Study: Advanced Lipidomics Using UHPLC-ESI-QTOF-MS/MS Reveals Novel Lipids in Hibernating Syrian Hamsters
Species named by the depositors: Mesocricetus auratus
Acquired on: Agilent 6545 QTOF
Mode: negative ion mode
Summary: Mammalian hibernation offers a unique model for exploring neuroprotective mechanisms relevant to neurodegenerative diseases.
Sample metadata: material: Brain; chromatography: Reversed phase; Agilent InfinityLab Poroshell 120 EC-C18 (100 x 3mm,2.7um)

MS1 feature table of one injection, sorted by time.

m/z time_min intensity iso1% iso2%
636.387 2.67 3.2e3 32 -
417.301 2.67 9.3e2 44 -
349.236 2.67 7.2e2 - -
638.332 2.67 6.0e2 - -
724.302 2.68 7.7e2 - -
350.306 2.68 7.5e2 - -
642.299 2.69 1.7e3 42 -
534.281 2.69 1.6e3 - -
410.327 2.69 1.2e3 - -
455.301 2.69 1.1e3 38 -
616.283 2.69 1.1e3 - -
504.309 2.69 6.0e2 - -
419.316 2.69 1.9e3 39 -
607.361 2.69 5.8e2 - -
389.300 2.70 9.0e2 - -
327.254 2.70 7.1e2 - -
449.326 2.71 3.7e3 28 -
87.045 2.71 8.1e2 - -
648.388 2.71 7.3e2 - -
131.034 2.71 6.4e2 - -
431.301 2.71 6.5e2 - -
369.263 2.72 6.7e2 - -
576.269 2.72 6.2e2 - -
678.363 2.72 6.4e2 - -
345.270 2.73 7.2e2 - -
117.019 2.73 6.6e2 - -
354.300 2.74 1.7e3 - -
514.324 2.74 6.5e2 - -
325.274 2.75 1.9e3 - -
528.309 2.75 9.0e2 - -
369.300 2.75 1.5e3 - -
391.271 2.76 8.1e2 - -
326.276 2.76 6.5e2 - -
353.269 2.76 7.2e2 - -
587.335 2.77 1.0e3 51 -
457.316 2.77 6.5e2 - -
491.337 2.77 1.7e3 - -
407.257 2.77 8.7e2 - -
662.365 2.78 1.4e3 43 -
729.383 2.78 1.3e3 50 -
351.290 2.78 7.1e2 - -
676.382 2.78 6.0e2 - -
697.357 2.79 7.1e2 - -
387.284 2.79 5.8e2 - -
616.323 2.80 2.8e3 31 -
399.271 2.80 1.4e3 - -
382.296 2.80 9.7e2 - -
532.311 2.80 8.9e2 33 -
698.325 2.80 8.7e2 43 -
684.310 2.80 7.6e2 53 -
602.307 2.80 2.4e3 36 -
515.320 2.80 1.2e3 - -
305.248 2.80 1.1e3 - -
621.375 2.81 7.3e2 - -
416.299 2.81 9.0e2 - -
417.300 2.81 6.8e2 - -
433.292 2.81 6.6e2 - -
407.316 2.81 5.9e2 - -
431.314 2.81 8.7e2 - -
418.295 2.81 7.0e2 - -
608.320 2.82 2.2e3 34 -
371.299 2.82 1.4e3 - -
349.236 2.82 1.0e3 - -
158.975 2.82 5.9e2 - -
640.346 2.83 3.6e3 29 10
479.322 2.83 1.5e3 41 -
417.320 2.83 7.3e2 - -
630.302 2.84 9.8e2 44 -
489.278 2.84 8.0e2 - -
323.259 2.84 1.9e3 26 -
506.289 2.84 8.3e2 - -
413.291 2.84 5.9e2 - -
607.327 2.85 5.9e2 - -
401.301 2.85 2.5e3 33 -
433.331 2.85 2.0e3 28 -
681.322 2.85 6.0e2 - -
724.304 2.86 7.0e2 - -
387.278 2.86 6.1e2 - -
101.060 2.86 5.8e2 - -
620.357 2.86 7.9e2 - -
714.515 2.86 7.1e2 51 -
560.297 2.86 2.3e3 30 -
642.299 2.86 1.2e3 41 -
564.331 2.86 5.9e2 - -
424.314 2.87 9.5e2 - -
622.342 2.88 7.8e2 - -
442.296 2.88 7.5e2 - -
99.023 2.89 6.4e2 - -
111.004 2.89 1.5e3 - -
423.311 2.89 2.5e3 - -
628.284 2.89 7.1e2 - -
309.172 2.89 6.3e2 - -
546.281 2.90 1.7e3 26 -
621.342 2.90 1.4e3 - -
329.248 2.90 1.6e3 - -
387.284 2.90 7.8e2 - -
269.212 2.90 7.8e2 - -
433.272 2.91 1.6e3 - -
655.421 2.91 6.3e2 61 -
143.071 2.91 6.1e2 - -
